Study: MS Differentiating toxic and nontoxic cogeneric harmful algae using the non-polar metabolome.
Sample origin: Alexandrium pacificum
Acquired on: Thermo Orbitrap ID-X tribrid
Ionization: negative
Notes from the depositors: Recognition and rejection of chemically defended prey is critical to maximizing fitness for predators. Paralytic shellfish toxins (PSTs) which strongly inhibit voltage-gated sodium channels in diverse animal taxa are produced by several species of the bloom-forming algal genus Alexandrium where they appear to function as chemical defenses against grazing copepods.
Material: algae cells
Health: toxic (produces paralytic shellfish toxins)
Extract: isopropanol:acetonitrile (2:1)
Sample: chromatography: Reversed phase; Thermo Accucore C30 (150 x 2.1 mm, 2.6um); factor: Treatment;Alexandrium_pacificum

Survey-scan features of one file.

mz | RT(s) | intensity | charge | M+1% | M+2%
404.229 | 94 | 3.1e5 | - | - | -
849.556 | 94 | 2.5e5 | - | - | -
772.504 | 94 | 2.4e5 | - | - | -
540.749 | 95 | 6.1e5 | - | - | -
667.461 | 95 | 5.0e5 | - | - | -
825.461 | 95 | 3.2e5 | - | - | -
544.745 | 96 | 6.9e5 | - | - | -
351.254 | 96 | 6.3e5 | - | - | -
319.158 | 96 | 2.7e5 | - | - | -
414.331 | 96 | 2.7e5 | - | - | -
361.061 | 96 | 9.2e5 | - | - | -
343.227 | 96 | 6.9e5 | - | - | -
781.474 | 96 | 3.7e5 | - | - | -
353.119 | 97 | 5.4e5 | - | - | -
363.058 | 97 | 4.7e5 | - | - | -
601.395 | 97 | 4.6e5 | - | - | -
572.352 | 97 | 3.2e5 | - | - | -
811.485 | 97 | 2.9e5 | - | - | -
566.377 | 97 | 2.9e5 | - | - | -
477.323 | 97 | 2.8e5 | - | - | -
817.514 | 97 | 3.2e5 | - | - | -
353.200 | 98 | 1.8e6 | 1 | 20 | -
465.323 | 98 | 1.3e6 | - | - | -
611.380 | 98 | 1.2e6 | - | - | -
341.212 | 98 | 1.1e6 | - | - | -
805.514 | 98 | 9.8e5 | 1 | 48 | -
537.345 | 98 | 9.6e5 | - | - | -
903.551 | 98 | 5.3e5 | 1 | 48 | -
687.432 | 98 | 3.7e5 | - | - | -
438.295 | 98 | 2.9e5 | - | - | -
447.289 | 98 | 2.9e5 | - | - | -
741.479 | 98 | 2.8e5 | - | - | -
919.546 | 98 | 2.8e5 | - | - | -
513.344 | 98 | 1.8e6 | - | - | -
947.614 | 98 | 6.9e5 | 1 | 47 | -
831.530 | 98 | 6.7e5 | 1 | 59 | -
845.546 | 98 | 5.6e5 | 1 | 70 | -
975.608 | 98 | 4.8e5 | 1 | 74 | -
891.551 | 98 | 4.4e5 | 1 | 61 | -
461.268 | 98 | 3.6e5 | - | - | -
850.544 | 98 | 3.5e5 | - | - | -
935.578 | 98 | 3.4e5 | - | - | -
769.438 | 98 | 2.6e5 | - | - | -
519.311 | 98 | 2.6e5 | - | - | -
535.329 | 98 | 2.5e5 | - | - | -
819.530 | 99 | 8.7e5 | 1 | 59 | -
919.583 | 99 | 8.6e5 | 1 | 64 | -
777.519 | 99 | 8.3e5 | - | - | -
905.567 | 99 | 7.8e5 | 1 | 74 | -
847.561 | 99 | 6.9e5 | 1 | 40 | -
961.593 | 99 | 6.9e5 | 1 | 38 | -
359.222 | 99 | 6.5e5 | - | - | -
903.588 | 99 | 6.5e5 | 1 | 70 | -
947.577 | 99 | 5.9e5 | - | - | -
875.556 | 99 | 5.9e5 | 1 | 51 | -
861.541 | 99 | 5.4e5 | 1 | 58 | -
917.567 | 99 | 5.1e5 | - | - | -
963.609 | 99 | 4.8e5 | - | - | -
945.598 | 99 | 4.8e5 | - | - | -
963.573 | 99 | 3.7e5 | - | - | -
873.540 | 99 | 3.6e5 | - | - | -
959.578 | 99 | 3.4e5 | - | - | -
977.588 | 99 | 3.3e5 | - | - | -
783.454 | 99 | 2.8e5 | - | - | -
863.556 | 99 | 1.2e6 | 1 | 44 | -
889.572 | 99 | 1.0e6 | 1 | 61 | -
833.546 | 99 | 8.9e5 | 1 | 46 | -
877.572 | 99 | 7.9e5 | 1 | 64 | -
931.583 | 99 | 5.3e5 | - | - | -
877.535 | 99 | 4.2e5 | - | - | -
977.624 | 99 | 3.8e5 | - | - | -
480.342 | 99 | 3.8e5 | - | - | -
989.624 | 99 | 3.7e5 | - | - | -
293.213 | 99 | 3.7e5 | - | - | -
1017.620 | 99 | 3.6e5 | - | - | -
255.161 | 99 | 3.1e5 | - | - | -
475.284 | 99 | 3.1e5 | - | - | -
682.425 | 99 | 2.9e5 | - | - | -
961.629 | 99 | 2.8e5 | - | - | -
975.572 | 99 | 2.6e5 | - | - | -
847.525 | 100 | 6.0e5 | - | - | -
417.242 | 100 | 4.8e5 | - | - | -
949.593 | 100 | 4.6e5 | - | - | -
933.598 | 100 | 4.5e5 | - | - | -
558.372 | 100 | 3.5e5 | - | - | -
889.535 | 100 | 3.2e5 | - | - | -
751.464 | 100 | 2.6e5 | - | - | -
231.932 | 100 | 2.6e5 | - | - | -
263.166 | 100 | 1.6e6 | - | - | -
397.227 | 100 | 1.2e6 | - | - | -
299.259 | 100 | 8.8e5 | - | - | -
849.541 | 100 | 5.5e5 | - | - | -
466.326 | 100 | 4.3e5 | - | - | -
679.406 | 100 | 3.6e5 | - | - | -
933.562 | 100 | 3.6e5 | - | - | -
778.523 | 100 | 3.0e5 | - | - | -
649.396 | 100 | 2.7e5 | - | - | -
662.950 | 101 | 1.1e6 | - | - | -
514.348 | 101 | 6.0e5 | - | - | -
337.275 | 101 | 3.6e5 | - | - | -
